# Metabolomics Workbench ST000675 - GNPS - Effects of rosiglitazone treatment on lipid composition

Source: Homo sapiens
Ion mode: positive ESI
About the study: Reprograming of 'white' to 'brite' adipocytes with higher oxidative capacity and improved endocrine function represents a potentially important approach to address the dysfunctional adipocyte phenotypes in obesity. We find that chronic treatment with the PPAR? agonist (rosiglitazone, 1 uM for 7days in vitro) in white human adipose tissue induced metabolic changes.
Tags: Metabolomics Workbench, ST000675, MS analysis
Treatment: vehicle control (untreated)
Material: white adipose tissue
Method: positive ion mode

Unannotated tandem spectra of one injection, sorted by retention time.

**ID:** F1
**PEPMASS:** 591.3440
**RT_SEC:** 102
# Peak m/z|INTENSITY
59.064|7
547.148|4
591.352|100
END

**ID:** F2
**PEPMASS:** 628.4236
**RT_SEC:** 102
# Peak m/z|INTENSITY
309.266|6
309.282|3
611.413|100
619.917|46
628.418|23
END

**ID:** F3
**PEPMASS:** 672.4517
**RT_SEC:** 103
# Peak m/z|INTENSITY
89.064|3
309.277|39
655.325|12
663.943|66
672.457|100
END

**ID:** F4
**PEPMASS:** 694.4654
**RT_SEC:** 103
# Peak m/z|INTENSITY
133.086|6
309.275|22
579.535|81
588.273|21
677.457|6
685.950|14
685.961|11
694.465|100
END

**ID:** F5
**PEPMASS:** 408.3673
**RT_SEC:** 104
# Peak m/z|INTENSITY
88.110|1
149.023|17
195.118|15
307.155|5
363.317|24
391.283|4
408.372|100
END

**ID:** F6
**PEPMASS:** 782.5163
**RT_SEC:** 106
# Peak m/z|INTENSITY
104.105|1
133.088|2
137.057|1
137.069|1
177.111|3
221.148|1
309.277|26
331.171|1
371.245|1
459.295|1
677.094|2
720.289|2
765.485|3
773.999|26
782.521|100
END

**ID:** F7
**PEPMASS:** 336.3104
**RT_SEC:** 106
# Peak m/z|INTENSITY
85.071|4
89.054|4
89.064|16
133.080|15
135.078|2
151.096|100
289.250|13
319.216|5
319.285|84
END

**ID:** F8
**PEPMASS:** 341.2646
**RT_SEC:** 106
# Peak m/z|INTENSITY
77.038|1
84.082|2
91.053|3
102.093|1
152.059|9
165.070|8
167.087|1
170.108|4
198.114|4
212.168|2
218.957|5
228.091|3
229.039|1
229.048|4
237.038|5
281.180|23
341.267|100
END

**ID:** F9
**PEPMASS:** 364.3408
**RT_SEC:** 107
# Peak m/z|INTENSITY
59.059|4
84.085|4
88.111|6
151.094|12
179.041|4
180.076|4
251.042|11
252.048|13
263.145|3
264.179|10
281.158|11
304.219|15
319.290|8
329.252|11
347.189|31
347.233|12
364.341|100
END

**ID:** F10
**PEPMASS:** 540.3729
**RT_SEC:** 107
# Peak m/z|INTENSITY
265.250|7
309.274|68
309.284|19
436.119|10
436.187|10
514.339|10
523.356|31
531.861|100
540.367|55
END

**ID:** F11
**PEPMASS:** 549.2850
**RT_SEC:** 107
# Peak m/z|INTENSITY
59.063|14
104.109|9
119.083|5
531.352|4
549.283|100
END

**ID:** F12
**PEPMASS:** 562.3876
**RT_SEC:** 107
# Peak m/z|INTENSITY
73.029|3
83.051|4
88.113|5
89.060|3
105.076|5
119.085|27
119.095|6
133.064|18
133.089|10
263.130|6
309.280|49
371.214|19
397.154|11
456.825|7
501.329|2
502.127|10
502.337|2
517.261|100
545.260|10
545.309|18
545.364|52
553.869|34
END

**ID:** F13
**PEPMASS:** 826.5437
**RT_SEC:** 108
# Peak m/z|INTENSITY
104.108|2
133.088|3
151.097|1
239.153|2
309.277|23
309.296|6
353.309|4
415.246|4
459.287|1
532.334|1
722.439|6
764.296|2
809.516|3
818.033|40
826.538|100
END

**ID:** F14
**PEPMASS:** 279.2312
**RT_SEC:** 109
# Peak m/z|INTENSITY
54.991|3
71.953|2
88.113|6
95.083|4
98.976|100
121.026|3
128.061|3
149.023|88
158.016|7
158.997|62
159.032|51
171.037|2
173.049|2
177.006|2
201.045|58
205.082|13
219.016|17
219.053|30
219.091|20
261.117|2
261.219|2
279.230|12
END

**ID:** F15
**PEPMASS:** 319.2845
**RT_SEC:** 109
# Peak m/z|INTENSITY
88.112|14
133.081|100
147.079|35
197.049|41
END

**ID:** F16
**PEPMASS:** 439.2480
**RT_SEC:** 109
# Peak m/z|INTENSITY
59.064|3
83.051|2
107.089|2
119.085|5
129.060|3
133.064|6
135.079|10
149.096|3
159.113|7
161.129|4
171.116|3
199.112|2
207.103|5
263.126|7
305.178|6
319.191|31
439.251|100
END

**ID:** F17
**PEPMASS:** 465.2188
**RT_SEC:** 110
# Peak m/z|INTENSITY
119.079|8
119.094|20
131.091|27
145.105|12
167.063|4
197.070|8
220.122|49
223.148|15
235.149|100
236.149|3
237.168|21
281.100|3
281.116|14
299.124|17
331.145|92
339.003|7
465.212|27
END

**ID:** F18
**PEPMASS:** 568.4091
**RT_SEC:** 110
# Peak m/z|INTENSITY
104.107|2
184.072|10
492.344|5
510.355|100
568.405|14
END

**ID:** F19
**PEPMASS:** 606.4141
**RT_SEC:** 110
# Peak m/z|INTENSITY
133.087|17
135.114|2
175.146|4
195.119|6
265.253|7
309.279|64
327.211|5
433.145|9
503.193|7
548.302|12
589.379|98
589.412|7
597.900|100
597.929|7
END

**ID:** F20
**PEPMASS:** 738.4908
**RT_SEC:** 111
# Peak m/z|INTENSITY
133.084|4
309.281|35
533.335|9
548.280|2
678.362|13
721.484|22
729.982|26
738.495|100
END

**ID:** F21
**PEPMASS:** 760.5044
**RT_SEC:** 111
# Peak m/z|INTENSITY
133.084|3
177.118|5
309.282|22
327.215|4
331.181|4
532.349|10
533.340|2
743.475|8
751.995|45
760.504|100
END

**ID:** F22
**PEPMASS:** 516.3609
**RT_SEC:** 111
# Peak m/z|INTENSITY
86.097|1
104.108|1
119.087|3
413.268|4
457.271|5
457.294|26
499.269|1
499.301|11
499.325|1
516.360|100
END

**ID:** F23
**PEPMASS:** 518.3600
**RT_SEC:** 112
# Peak m/z|INTENSITY
119.087|8
120.080|4
120.089|18
308.123|7
309.283|33
501.325|8
501.343|32
509.846|83
518.366|100
END

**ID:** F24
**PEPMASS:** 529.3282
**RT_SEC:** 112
# Peak m/z|INTENSITY
59.063|3
59.072|3
104.107|7
104.121|2
162.948|17
321.106|5
327.292|12
445.215|13
473.121|16
473.149|10
492.287|4
492.348|8
499.786|5
529.330|100
END

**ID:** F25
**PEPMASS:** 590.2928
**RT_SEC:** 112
# Peak m/z|INTENSITY
59.062|6
88.115|8
104.103|9
183.036|4
228.995|9
327.302|2
435.168|40
446.076|4
473.255|8
473.269|14
491.232|17
510.437|6
532.328|66
590.301|100
END

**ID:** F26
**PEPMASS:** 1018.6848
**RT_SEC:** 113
# Peak m/z|INTENSITY
104.108|1
133.087|2
177.113|2
243.128|1
287.147|1
309.278|10
507.380|1
510.345|3
532.331|2
719.498|4
763.505|1
957.629|4
983.627|1
1001.660|74
1015.412|2
1018.687|100
END

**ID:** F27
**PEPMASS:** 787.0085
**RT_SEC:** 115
# Peak m/z|INTENSITY
104.106|3
146.980|1
473.237|1
473.262|25
511.348|2
532.338|100
533.374|2
548.295|5
787.012|27
END

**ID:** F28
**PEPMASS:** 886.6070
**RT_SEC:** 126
# Peak m/z|INTENSITY
243.123|2
309.278|20
355.288|5
356.345|3
398.340|16
398.354|2
630.298|3
631.462|3
675.458|5
719.485|3
826.524|9
851.596|4
866.789|3
869.582|100
886.615|100
END

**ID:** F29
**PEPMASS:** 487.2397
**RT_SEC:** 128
# Peak m/z|INTENSITY
133.041|2
149.035|1
151.054|5
179.011|2
197.013|2
217.098|12
235.109|24
281.071|18
427.251|2
487.238|100
END

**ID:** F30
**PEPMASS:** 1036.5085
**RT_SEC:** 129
# Peak m/z|INTENSITY
119.086|5
263.121|2
277.109|1
307.118|2
397.203|4
397.219|1
411.176|3
489.217|2
506.253|1
513.267|1
531.274|100
531.359|1
532.269|2
548.294|46
1036.505|58
END

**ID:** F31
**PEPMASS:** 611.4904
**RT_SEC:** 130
# Peak m/z|INTENSITY
295.194|100
296.196|4
313.207|4
355.062|6
355.222|3
491.119|4
551.271|3
551.431|68
553.245|7
553.267|3
611.498|2
END

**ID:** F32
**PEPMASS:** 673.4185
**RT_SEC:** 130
# Peak m/z|INTENSITY
89.065|5
133.085|9
134.084|7
142.137|4
143.117|8
143.154|100
177.118|4
221.137|4
295.191|11
296.202|13
297.203|7
459.280|51
460.274|16
460.293|40
548.044|13
551.439|4
552.419|9
552.445|12
553.243|16
553.440|28
613.463|6
673.427|40
END

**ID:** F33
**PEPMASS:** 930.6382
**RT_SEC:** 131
# Peak m/z|INTENSITY
89.060|1
133.088|1
309.280|12
531.278|10
616.157|5
616.180|12
674.208|2
675.464|3
870.310|4
913.602|67
930.630|100
END

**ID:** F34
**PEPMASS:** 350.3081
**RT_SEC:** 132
# Peak m/z|INTENSITY
57.071|3
71.088|2
89.060|25
107.071|4
133.084|9
151.097|100
256.997|1
332.997|4
333.301|35
END

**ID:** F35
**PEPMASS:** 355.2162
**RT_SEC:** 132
# Peak m/z|INTENSITY
219.141|1
243.050|2
294.250|1
295.195|100
295.229|3
296.198|5
313.204|5
355.218|15
END

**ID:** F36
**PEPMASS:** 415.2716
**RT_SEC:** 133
# Peak m/z|INTENSITY
119.086|17
295.194|100
296.190|1
313.200|6
355.149|2
355.211|15
355.232|3
355.249|6
373.223|1
415.278|4
END

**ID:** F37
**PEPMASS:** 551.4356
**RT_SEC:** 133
# Peak m/z|INTENSITY
119.085|23
120.088|13
133.064|5
134.071|8
175.059|2
237.167|5
238.170|8
265.127|6
280.123|9
295.191|46
298.132|4
309.138|8
310.143|5
387.126|5
389.336|9
399.199|6
413.193|5
414.185|8
491.141|3
491.239|4
491.307|5
534.288|100
END

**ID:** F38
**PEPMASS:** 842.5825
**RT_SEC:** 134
# Peak m/z|INTENSITY
133.084|1
177.104|1
243.122|1
309.281|32
455.261|2
463.347|2
554.244|2
587.410|2
807.565|1
825.556|81
842.583|100
END

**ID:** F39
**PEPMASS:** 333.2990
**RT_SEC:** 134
# Peak m/z|INTENSITY
98.983|52
139.112|13
151.100|29
166.133|27
185.112|25
186.122|26
190.130|29
208.183|100
214.085|14
220.133|21
232.184|14
249.207|30
250.192|65
250.228|78
273.103|24
273.162|27
274.213|21
274.229|16
291.256|24
315.249|17
316.168|29
316.254|96
END

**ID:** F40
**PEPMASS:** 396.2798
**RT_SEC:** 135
# Peak m/z|INTENSITY
88.113|3
100.112|3
169.150|1
181.091|2
224.108|2
236.147|2
247.976|2
275.920|3
295.194|100
313.199|2
313.214|2
314.186|1
319.251|2
335.958|2
336.032|3
336.218|9
354.199|1
354.221|2
355.214|15
355.272|1
379.324|3
396.284|16
END

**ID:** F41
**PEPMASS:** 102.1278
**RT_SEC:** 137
# Peak m/z|INTENSITY
58.068|7
60.048|75
60.084|16
61.067|2
72.084|1
74.098|6
84.087|1
102.129|100
END

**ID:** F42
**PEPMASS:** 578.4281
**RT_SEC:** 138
# Peak m/z|INTENSITY
119.086|40
120.092|10
133.064|8
235.145|5
237.161|10
243.126|5
263.135|6
264.127|10
279.125|5
309.132|8
309.274|12
337.026|5
398.200|5
399.205|4
433.166|7
477.183|11
532.264|9
532.312|6
533.283|100
543.388|84
561.393|5
578.428|9
END

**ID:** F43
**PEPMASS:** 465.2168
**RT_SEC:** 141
# Peak m/z|INTENSITY
119.083|8
147.034|2
167.061|6
193.099|6
197.076|7
205.098|9
220.118|12
220.129|27
223.146|5
223.155|26
225.060|7
235.147|100
237.156|6
237.172|6
251.143|6
300.956|3
313.143|10
331.143|68
361.207|19
361.221|4
403.214|4
465.212|19
END

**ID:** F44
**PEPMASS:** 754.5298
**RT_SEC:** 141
# Peak m/z|INTENSITY
224.135|3
243.115|3
309.269|11
309.287|24
543.393|4
694.256|10
694.355|2
694.385|8
709.355|4
719.465|5
719.506|17
737.438|3
737.482|8
737.505|63
754.530|100
END

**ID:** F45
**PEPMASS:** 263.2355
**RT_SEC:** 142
# Peak m/z|INTENSITY
77.045|16
81.072|17
82.996|13
91.052|13
101.007|57
101.948|5
119.081|15
132.140|48
143.017|100
143.055|55
161.064|23
179.059|25
203.108|20
203.125|33
245.230|65
END

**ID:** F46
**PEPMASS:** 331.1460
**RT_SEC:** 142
# Peak m/z|INTENSITY
91.055|41
92.062|30
98.985|42
149.020|100
150.026|14
150.032|14
174.991|26
176.985|8
205.090|6
206.087|27
220.123|100
234.134|18
235.150|82
253.000|46
255.003|19
314.139|48
331.148|60
END

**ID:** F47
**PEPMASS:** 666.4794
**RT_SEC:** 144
# Peak m/z|INTENSITY
83.086|1
100.110|6
133.084|3
133.093|2
239.149|5
309.281|30
331.173|8
375.290|6
455.335|2
525.367|1
606.283|1
621.303|6
621.329|5
631.440|93
648.269|1
649.294|9
649.315|7
649.452|13
666.471|100
END

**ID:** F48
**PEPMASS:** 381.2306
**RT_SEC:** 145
# Peak m/z|INTENSITY
172.948|3
320.979|2
321.211|100
340.187|6
END

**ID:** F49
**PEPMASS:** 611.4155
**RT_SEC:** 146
# Peak m/z|INTENSITY
219.171|1
222.078|2
355.071|1
567.243|5
611.415|100
END

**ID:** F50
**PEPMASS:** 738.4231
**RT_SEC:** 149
# Peak m/z|INTENSITY
60.084|1
101.109|1
102.093|2
102.129|13
393.097|1
469.125|2
525.169|2
525.191|1
581.239|9
637.304|25
659.275|3
738.413|100
END

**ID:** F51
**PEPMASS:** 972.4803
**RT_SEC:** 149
# Peak m/z|INTENSITY
525.178|3
581.243|18
637.306|100
638.304|1
654.332|25
972.480|22
END

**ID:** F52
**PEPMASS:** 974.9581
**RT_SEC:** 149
# Peak m/z|INTENSITY
393.072|2
525.183|3
581.243|18
583.250|2
637.303|100
638.311|14
639.310|8
640.314|6
654.326|15
655.334|2
655.352|1
656.322|2
656.355|1
657.319|1
657.340|1
659.284|71
660.277|3
966.445|5
974.958|57
END

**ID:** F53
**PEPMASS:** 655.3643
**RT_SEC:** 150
# Peak m/z|INTENSITY
337.024|2
338.027|1
393.086|2
394.088|2
470.123|2
525.181|4
526.184|10
581.243|10
582.246|38
637.306|6
638.308|100
639.312|2
END

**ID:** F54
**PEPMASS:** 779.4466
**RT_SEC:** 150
# Peak m/z|INTENSITY
143.116|4
143.154|100
638.305|1
659.275|10
659.303|6
717.301|4
719.295|18
738.256|4
779.445|34
END

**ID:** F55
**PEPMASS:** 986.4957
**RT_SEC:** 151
# Peak m/z|INTENSITY
525.173|4
581.240|21
637.304|100
654.304|4
654.331|25
659.280|5
659.325|3
660.291|7
661.291|2
675.241|2
676.247|3
677.266|4
682.363|93
683.370|3
986.498|52
END

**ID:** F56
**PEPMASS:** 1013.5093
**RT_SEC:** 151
# Peak m/z|INTENSITY
376.174|1
376.319|24
377.280|3
377.324|28
525.180|9
581.256|23
637.299|84
637.330|8
638.314|4
654.335|16
655.341|2
659.274|13
659.297|16
695.368|6
735.267|19
736.409|100
736.460|4
893.261|11
974.407|16
974.930|87
1013.524|42
END

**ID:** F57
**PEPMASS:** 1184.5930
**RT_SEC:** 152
# Peak m/z|INTENSITY
119.086|3
263.127|1
307.115|2
397.201|4
411.181|3
531.274|100
548.302|15
637.305|4
654.332|1
1184.595|50
END

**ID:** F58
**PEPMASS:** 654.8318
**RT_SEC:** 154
# Peak m/z|INTENSITY
337.023|6
393.086|5
469.117|3
525.180|18
526.183|1
581.242|60
582.246|5
637.304|100
638.310|14
654.832|1
END

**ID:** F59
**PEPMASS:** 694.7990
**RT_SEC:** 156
# Peak m/z|INTENSITY
59.064|2
407.245|2
579.536|100
581.230|5
581.251|6
637.307|15
656.279|5
658.254|1
660.303|1
677.477|1
677.512|3
686.293|5
686.792|1
694.797|14
END

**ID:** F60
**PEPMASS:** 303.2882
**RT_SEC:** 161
# Peak m/z|INTENSITY
88.116|78
107.073|31
138.969|38
139.010|41
139.077|26
165.091|29
173.122|29
181.011|58
199.014|32
219.112|47
226.123|38
240.167|50
243.065|40
261.168|36
268.196|26
268.233|68
271.150|32
286.110|38
286.168|100
286.201|38
286.227|38
286.242|49
END
